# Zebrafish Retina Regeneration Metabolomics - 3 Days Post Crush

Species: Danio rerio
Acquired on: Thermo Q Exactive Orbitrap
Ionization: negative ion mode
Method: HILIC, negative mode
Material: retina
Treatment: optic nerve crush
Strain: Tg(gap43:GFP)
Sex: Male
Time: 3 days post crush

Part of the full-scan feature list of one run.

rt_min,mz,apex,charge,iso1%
8.19,426.924,1.0e5,-,-
8.21,353.005,2.2e5,-,-
8.21,404.132,1.3e5,-,-
8.23,133.033,5.5e5,-,-
8.23,263.042,2.4e5,-,-
8.25,422.089,3.0e5,-,-
8.25,145.013,1.9e5,-,-
8.26,579.028,1.3e6,1,15
8.26,101.023,5.0e5,-,-
8.26,289.011,4.8e5,-,-
8.26,402.996,4.4e5,-,-
8.26,300.002,3.6e5,-,-
8.26,113.023,2.5e5,-,-
8.26,175.024,2.1e5,-,-
8.26,134.894,2.1e5,-,-
8.28,140.011,7.1e5,-,-
8.28,149.045,1.1e5,-,-
8.30,136.107,8.7e5,-,-
8.32,143.107,1.7e6,-,-
8.32,178.121,4.9e5,-,-
8.32,277.102,3.9e5,-,-
8.32,359.257,1.5e5,-,-
8.32,353.091,1.2e5,-,-
8.32,132.012,1.1e5,-,-
8.32,255.108,1.1e5,-,-
8.33,261.128,4.7e5,-,-
8.33,105.018,4.2e5,-,-
8.33,299.084,2.7e5,-,-
8.33,131.034,2.2e5,-,-
8.33,171.029,1.7e5,-,-
8.33,211.084,1.3e5,-,-
8.33,305.996,1.2e5,-,-
8.33,162.097,1.0e5,-,-
8.35,173.104,2.1e6,1,6
8.35,136.099,6.8e5,-,-
8.35,226.996,1.6e5,-,-
8.37,165.040,1.9e6,-,-
8.37,101.023,4.4e5,-,-
8.37,180.121,1.6e5,-,-
8.40,103.039,2.4e5,-,-
8.40,78.958,2.1e5,-,-
8.40,171.029,1.7e5,-,-
8.42,195.051,4.2e5,-,-
8.42,827.270,2.9e5,1,32
8.42,179.056,1.5e5,-,-
8.42,205.060,1.1e5,-,-
8.42,254.016,1.0e5,-,-
8.46,221.060,1.7e6,1,8
8.46,341.026,1.6e5,-,-
8.46,364.986,1.1e5,-,-
8.47,337.001,1.9e5,-,-
8.47,246.146,1.5e5,-,-
8.47,166.043,1.2e5,-,-
8.49,101.023,4.3e5,-,-
8.49,243.042,1.4e5,-,-
8.53,413.081,5.4e5,-,-
8.53,236.953,1.3e5,-,-
8.54,319.064,9.8e5,-,-
8.56,143.107,1.6e6,-,-
8.56,131.082,6.6e5,-,-
8.56,342.045,3.8e5,-,-
8.56,227.101,2.6e5,-,-
8.56,162.077,1.1e5,-,-
8.58,241.086,3.3e5,-,-
8.58,321.061,1.0e5,-,-
8.59,136.107,8.6e5,-,-
8.59,216.135,5.3e5,-,-
8.59,159.113,3.8e5,-,-
8.61,742.071,1.0e5,-,-
8.63,272.884,1.7e6,-,-
8.63,210.932,8.2e5,-,-
8.63,235.954,7.5e5,-,-
8.63,257.975,4.8e5,-,-
8.63,286.913,4.5e5,-,-
8.63,273.884,3.5e5,-,-
8.63,350.861,2.6e5,-,-
8.63,288.910,2.1e5,-,-
8.63,262.990,1.7e5,-,-
8.63,274.880,1.1e5,-,-
8.65,311.902,1.6e5,-,-
8.65,171.029,1.3e5,-,-
8.65,219.135,1.1e5,-,-
8.66,131.082,9.7e5,-,-
8.66,292.892,3.1e5,-,-
8.66,426.023,1.7e5,-,-
8.66,370.870,1.5e5,-,-
8.66,134.865,1.1e5,-,-
8.66,312.899,1.0e5,-,-
8.68,310.903,7.3e5,-,-
8.68,232.130,1.6e5,-,-
8.70,208.934,2.0e6,-,-
8.70,154.947,3.1e5,-,-
8.70,91.029,2.7e5,-,-
8.70,209.934,2.1e5,-,-
8.70,134.864,1.7e5,-,-
8.70,305.049,1.6e5,-,-
8.70,335.952,1.0e5,-,-
8.72,313.932,2.6e5,-,-
8.72,238.969,1.9e5,-,-
8.72,290.894,1.7e5,-,-
